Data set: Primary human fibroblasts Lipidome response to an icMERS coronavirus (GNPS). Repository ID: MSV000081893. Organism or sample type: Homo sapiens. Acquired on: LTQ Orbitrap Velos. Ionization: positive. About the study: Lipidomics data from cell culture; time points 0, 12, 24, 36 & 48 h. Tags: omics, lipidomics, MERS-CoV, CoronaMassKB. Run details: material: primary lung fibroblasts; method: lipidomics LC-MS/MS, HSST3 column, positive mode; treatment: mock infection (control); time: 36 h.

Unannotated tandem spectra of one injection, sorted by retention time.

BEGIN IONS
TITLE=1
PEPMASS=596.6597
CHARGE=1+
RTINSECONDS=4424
358.4328 100
549.7583 5
550.7222 4
577.8405 6
578.6652 7
END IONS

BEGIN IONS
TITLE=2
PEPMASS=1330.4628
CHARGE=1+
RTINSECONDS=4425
352.3927 4
664.7306 49
665.7347 100
666.7379 48
END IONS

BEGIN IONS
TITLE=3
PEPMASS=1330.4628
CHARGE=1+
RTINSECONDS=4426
664.9490 56
665.8672 100
666.8012 49
END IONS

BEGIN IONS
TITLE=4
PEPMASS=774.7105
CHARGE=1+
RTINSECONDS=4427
109.1012 5
184.0727 100
492.5504 7
END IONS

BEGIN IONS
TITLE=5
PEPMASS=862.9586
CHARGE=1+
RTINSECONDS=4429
563.6361 4
606.6410 4
844.1118 17
845.1886 49
846.0247 100
END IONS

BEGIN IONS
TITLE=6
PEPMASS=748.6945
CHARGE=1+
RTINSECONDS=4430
124.9998 5
184.0726 100
300.3248 6
END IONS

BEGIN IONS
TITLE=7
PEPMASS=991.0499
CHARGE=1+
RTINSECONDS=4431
551.5302 4
577.5930 42
579.6056 54
605.6661 37
607.6941 5
661.7444 6
663.8299 6
689.7482 100
690.6097 5
691.7744 62
717.7498 64
719.7639 4
973.1224 13
974.0687 19
END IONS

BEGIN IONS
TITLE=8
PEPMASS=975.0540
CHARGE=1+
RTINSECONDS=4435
561.5009 4
900.1157 4
915.2004 7
917.1310 4
922.1765 24
939.1577 7
940.1537 77
956.1626 11
957.1670 52
958.1986 100
959.1040 4
END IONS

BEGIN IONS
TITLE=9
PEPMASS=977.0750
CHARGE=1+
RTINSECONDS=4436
703.7848 4
941.2025 10
942.2400 10
958.2018 5
959.2394 100
960.2843 5
END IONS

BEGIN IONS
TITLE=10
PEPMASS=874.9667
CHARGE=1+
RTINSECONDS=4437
575.6996 19
577.7795 7
590.7767 6
601.6516 9
689.8617 8
814.8743 5
838.9912 5
840.1338 15
856.2753 10
857.2355 62
858.0978 100
END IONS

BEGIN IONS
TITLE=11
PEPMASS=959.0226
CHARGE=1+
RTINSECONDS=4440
906.1272 12
923.1329 6
924.1418 100
941.1686 16
942.1200 30
END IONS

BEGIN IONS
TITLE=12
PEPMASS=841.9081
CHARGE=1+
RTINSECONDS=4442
435.6571 5
463.5222 7
505.6668 5
519.6698 5
533.6680 7
547.6904 7
561.7111 10
575.7465 7
589.8087 11
601.8488 6
603.7231 13
617.8632 8
631.8806 10
645.9171 8
659.8513 8
673.9580 8
687.8723 10
701.8975 8
715.9994 9
729.9923 9
740.0221 5
743.9425 8
757.9706 9
772.0687 11
785.9822 8
815.0857 6
824.0552 100
824.9475 10
END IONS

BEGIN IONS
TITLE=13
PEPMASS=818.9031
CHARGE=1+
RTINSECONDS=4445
562.7684 5
800.9985 31
802.0258 100
END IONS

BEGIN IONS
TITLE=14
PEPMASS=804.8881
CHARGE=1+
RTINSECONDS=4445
184.0728 2
272.2941 4
282.3149 4
296.3305 10
300.3252 41
301.3286 3
328.3564 2
786.8766 4
804.8875 100
END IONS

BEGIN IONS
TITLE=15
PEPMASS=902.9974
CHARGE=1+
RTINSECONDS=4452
603.6483 16
650.9282 5
868.0386 4
884.1492 10
885.1913 36
886.0754 100
END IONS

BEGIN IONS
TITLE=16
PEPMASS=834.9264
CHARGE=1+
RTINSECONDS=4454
97.1007 4
184.0726 100
268.2992 10
328.3552 4
338.3768 7
356.3864 12
816.9296 6
END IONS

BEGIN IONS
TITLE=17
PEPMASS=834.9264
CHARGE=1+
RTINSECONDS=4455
184.0792 5
355.1461 12
356.2279 18
357.1439 11
505.3880 6
535.7032 7
549.7906 5
563.5610 6
567.6701 7
575.4537 5
577.7229 5
578.7650 5
635.4280 9
636.8334 7
638.9327 11
662.8900 8
680.8737 51
703.7970 5
736.8588 4
744.9626 7
760.8599 10
774.7517 8
775.6787 7
776.9125 8
802.9105 11
816.8483 100
817.9843 98
END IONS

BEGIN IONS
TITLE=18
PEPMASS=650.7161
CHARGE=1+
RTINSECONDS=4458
328.3631 100
356.4167 18
370.4219 5
412.4766 7
END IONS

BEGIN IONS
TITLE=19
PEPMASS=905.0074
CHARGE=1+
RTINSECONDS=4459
356.4224 6
603.6927 11
604.6713 6
605.6230 20
844.8214 5
869.9785 4
886.2491 12
887.4363 62
888.1184 100
END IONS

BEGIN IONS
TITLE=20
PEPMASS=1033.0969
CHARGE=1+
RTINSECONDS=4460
93.9757 36
99.9875 33
106.8877 32
109.1016 45
115.0749 100
121.1005 39
123.1162 53
135.1168 33
146.1402 34
156.8966 27
204.1030 52
275.0121 34
306.0205 32
343.8333 30
352.7370 44
583.5735 38
921.2466 34
980.9149 31
990.8914 43
1015.0156 34
1029.5793 36
END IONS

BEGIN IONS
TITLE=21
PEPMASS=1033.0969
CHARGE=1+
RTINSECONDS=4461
731.9291 9
733.8623 10
762.0405 8
873.9363 7
902.3958 15
907.3077 7
908.2806 12
925.8447 15
926.4722 8
944.0925 9
945.1841 8
950.1740 15
959.2211 7
964.2977 20
968.2733 27
970.3574 12
973.1383 11
974.7737 8
977.1851 11
980.3369 19
982.0962 9
983.9557 29
991.1854 7
997.2192 21
998.1600 36
999.9247 82
1015.1443 100
1016.1349 67
END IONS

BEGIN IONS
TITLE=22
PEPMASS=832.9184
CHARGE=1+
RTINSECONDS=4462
355.1277 7
356.4213 11
772.9891 6
815.0222 47
816.0135 100
END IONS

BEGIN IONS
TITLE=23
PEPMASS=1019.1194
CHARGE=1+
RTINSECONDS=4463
577.6904 6
579.7137 6
605.6458 74
607.7198 7
633.7096 8
689.7136 11
691.8458 15
717.8326 81
719.7766 43
745.8306 18
964.1274 6
983.2397 5
984.2671 5
1001.2599 100
1002.1646 14
END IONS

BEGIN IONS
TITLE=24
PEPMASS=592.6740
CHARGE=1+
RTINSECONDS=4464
284.3309 1
592.6734 100
END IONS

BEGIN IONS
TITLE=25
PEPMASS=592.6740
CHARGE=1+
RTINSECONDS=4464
574.5879 100
END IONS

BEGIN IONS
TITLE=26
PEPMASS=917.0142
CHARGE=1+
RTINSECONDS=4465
819.0465 5
856.9379 7
857.9402 4
881.1727 4
882.0729 21
898.1825 12
899.1180 55
900.0682 100
END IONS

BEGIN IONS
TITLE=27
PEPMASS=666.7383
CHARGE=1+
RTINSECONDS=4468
648.0181 100
648.9715 8
END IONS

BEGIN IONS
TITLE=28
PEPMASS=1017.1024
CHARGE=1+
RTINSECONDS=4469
316.3462 5
452.7120 6
603.6165 13
605.7456 9
625.6199 5
661.8631 17
687.8152 6
688.8685 7
691.7168 5
715.8296 19
717.0365 8
717.8832 21
743.9144 7
745.7310 5
746.8721 4
929.1327 5
941.4310 8
954.2402 5
957.2332 15
959.1193 7
961.2737 9
962.0950 8
964.1744 23
971.2078 5
981.1104 7
982.2327 47
999.1482 90
1000.1530 100
END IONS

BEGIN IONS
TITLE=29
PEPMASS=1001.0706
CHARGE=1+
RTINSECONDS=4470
676.8436 9
927.3486 11
941.0111 7
948.2234 12
965.1725 10
966.1951 100
967.2274 5
983.2302 56
984.1957 33
END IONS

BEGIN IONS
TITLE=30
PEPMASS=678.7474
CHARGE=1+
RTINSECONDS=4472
272.2744 71
272.9392 5
300.3367 100
310.3689 14
338.4041 11
356.3858 18
548.6801 5
590.7618 6
660.9167 23
661.7338 21
END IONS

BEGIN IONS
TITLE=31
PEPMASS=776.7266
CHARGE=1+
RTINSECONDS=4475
184.0727 100
185.0769 6
272.2937 8
282.3144 6
296.3305 8
300.3248 20
385.2718 13
492.5478 10
520.5791 13
730.7794 10
758.8494 4
776.7349 10
END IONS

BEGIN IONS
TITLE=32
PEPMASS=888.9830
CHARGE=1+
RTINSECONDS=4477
576.8059 9
829.0367 6
854.1259 9
871.0776 62
872.1041 100
END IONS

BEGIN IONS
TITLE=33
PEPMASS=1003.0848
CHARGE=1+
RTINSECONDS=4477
97.1115 14
137.8453 13
167.0342 16
184.0726 100
276.1101 13
276.1373 16
287.6965 16
313.3248 18
404.3737 14
411.9231 15
429.9930 16
463.1912 14
517.7726 16
630.2647 17
744.6988 15
911.0449 15
END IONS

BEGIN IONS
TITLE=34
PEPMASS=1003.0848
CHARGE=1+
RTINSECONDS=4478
734.8535 4
928.4562 4
929.2134 7
943.0605 10
944.3223 5
944.9689 8
947.0013 7
950.2878 7
967.6056 13
968.3362 61
985.2089 50
986.1760 100
END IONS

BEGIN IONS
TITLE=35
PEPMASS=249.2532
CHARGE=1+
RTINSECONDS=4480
118.1223 39
132.1379 100
END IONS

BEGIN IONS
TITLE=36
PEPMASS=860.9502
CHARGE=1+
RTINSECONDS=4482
842.9528 19
844.0426 100
END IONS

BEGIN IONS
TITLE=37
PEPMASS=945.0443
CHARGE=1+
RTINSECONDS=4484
676.9276 5
884.9403 10
909.2932 5
910.2340 7
926.2598 11
927.2787 51
928.1277 100
END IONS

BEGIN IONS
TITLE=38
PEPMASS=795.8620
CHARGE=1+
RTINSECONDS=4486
132.1380 17
352.3929 17
646.7205 7
664.7308 100
795.8520 8
END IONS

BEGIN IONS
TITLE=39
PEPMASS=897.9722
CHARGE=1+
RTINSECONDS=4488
519.7007 7
533.6636 8
547.6898 7
561.6757 10
575.7407 10
603.7894 10
617.7852 10
631.7607 8
645.7117 14
659.9121 12
673.8373 10
687.9531 11
701.9060 10
715.8486 9
730.0077 6
744.0061 8
757.9866 10
772.0366 12
785.9901 10
800.1405 7
814.1080 9
828.1339 8
840.0747 8
842.1071 13
871.2272 16
879.2030 7
880.0903 100
881.0076 13
END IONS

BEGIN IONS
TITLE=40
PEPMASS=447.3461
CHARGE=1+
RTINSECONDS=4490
85.0962 8
99.1120 9
141.0479 50
289.1064 100
307.1898 28
431.2286 6
END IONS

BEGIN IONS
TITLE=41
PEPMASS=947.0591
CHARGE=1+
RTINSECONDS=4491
97.1009 6
106.8840 5
111.1164 5
124.9978 5
171.1125 8
184.0726 100
203.1404 7
273.8403 4
354.3724 5
356.3865 7
666.2469 4
928.9695 10
END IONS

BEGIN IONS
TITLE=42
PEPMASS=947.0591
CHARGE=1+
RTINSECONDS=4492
888.0942 4
928.1853 10
929.2544 50
930.1495 100
END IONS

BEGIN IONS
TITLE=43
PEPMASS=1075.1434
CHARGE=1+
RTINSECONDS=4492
115.0754 100
163.0345 30
163.1480 39
164.1326 32
184.0725 46
264.7224 39
399.3139 37
448.9955 35
624.6788 30
891.8394 45
948.0413 29
1057.0752 58
END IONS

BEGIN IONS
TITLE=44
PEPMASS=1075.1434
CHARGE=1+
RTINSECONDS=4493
691.8485 6
719.9100 5
773.8154 7
775.9606 10
802.0371 5
837.1156 5
871.6300 5
889.2118 6
943.2019 6
986.7766 10
992.1827 6
997.9778 20
1005.1118 6
1008.2072 9
1010.3912 20
1012.3457 12
1014.9541 6
1015.8561 15
1017.1818 8
1018.0254 6
1022.2261 28
1027.9773 100
1031.4711 8
1039.3904 8
1040.2904 25
1043.2333 11
1057.3387 82
1058.2677 40
END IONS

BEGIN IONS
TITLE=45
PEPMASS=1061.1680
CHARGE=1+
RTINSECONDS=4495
106.8809 94
119.0604 63
149.1248 78
164.9168 68
206.2234 73
212.8971 79
246.1830 100
260.8178 69
272.3033 73
316.2485 80
328.0753 66
344.8525 64
401.3129 59
474.4105 71
587.9214 82
716.3475 74
794.3197 89
900.0852 87
958.7540 76
962.1807 69
1016.6238 75
END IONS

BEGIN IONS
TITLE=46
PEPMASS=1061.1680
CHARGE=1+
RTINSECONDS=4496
1025.3597 7
1026.4302 7
1043.2512 100
1044.2446 8
END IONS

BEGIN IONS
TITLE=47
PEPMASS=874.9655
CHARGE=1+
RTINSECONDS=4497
106.8827 1
114.0269 1
125.1304 1
184.0727 11
185.0759 2
202.1514 1
286.2641 1
525.4020 1
562.6273 2
578.0120 1
590.6628 1
618.6935 2
718.6828 1
772.9601 1
856.9528 4
857.9594 1
874.9659 100
END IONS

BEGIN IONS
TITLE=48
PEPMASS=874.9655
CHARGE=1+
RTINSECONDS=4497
184.1327 5
562.7997 4
563.8008 4
575.7488 6
590.8309 4
601.6840 4
689.8196 6
857.0535 56
858.0687 100
858.7019 6
END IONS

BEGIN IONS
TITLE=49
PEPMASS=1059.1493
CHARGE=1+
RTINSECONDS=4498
99.9304 29
138.0585 36
142.1095 31
217.1217 100
218.1252 51
239.2984 31
288.0137 40
328.7050 35
343.2384 31
379.7437 37
440.6841 29
454.3203 32
490.4702 31
552.6328 34
597.1242 32
648.1742 33
818.0005 30
1041.1499 67
END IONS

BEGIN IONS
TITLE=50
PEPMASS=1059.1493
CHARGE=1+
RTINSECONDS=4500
696.7133 5
725.0092 5
735.2894 9
741.1664 6
806.5754 6
813.0320 4
846.4844 4
921.5732 4
930.0829 4
954.3398 6
961.4727 8
984.3112 5
986.3864 5
996.0597 5
999.0432 10
1001.2236 10
1003.0786 10
1004.0393 7
1006.2935 23
1013.2216 5
1016.2638 7
1021.8590 4
1023.1943 20
1024.2317 40
1027.0796 7
1041.2568 100
1042.2493 99
1043.0166 11
END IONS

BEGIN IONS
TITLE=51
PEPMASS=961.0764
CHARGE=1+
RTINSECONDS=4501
605.7615 4
633.7257 7
687.8097 5
901.1914 7
925.4773 8
926.1415 25
927.0083 4
942.1423 6
943.1785 50
944.0756 100
945.0558 11
END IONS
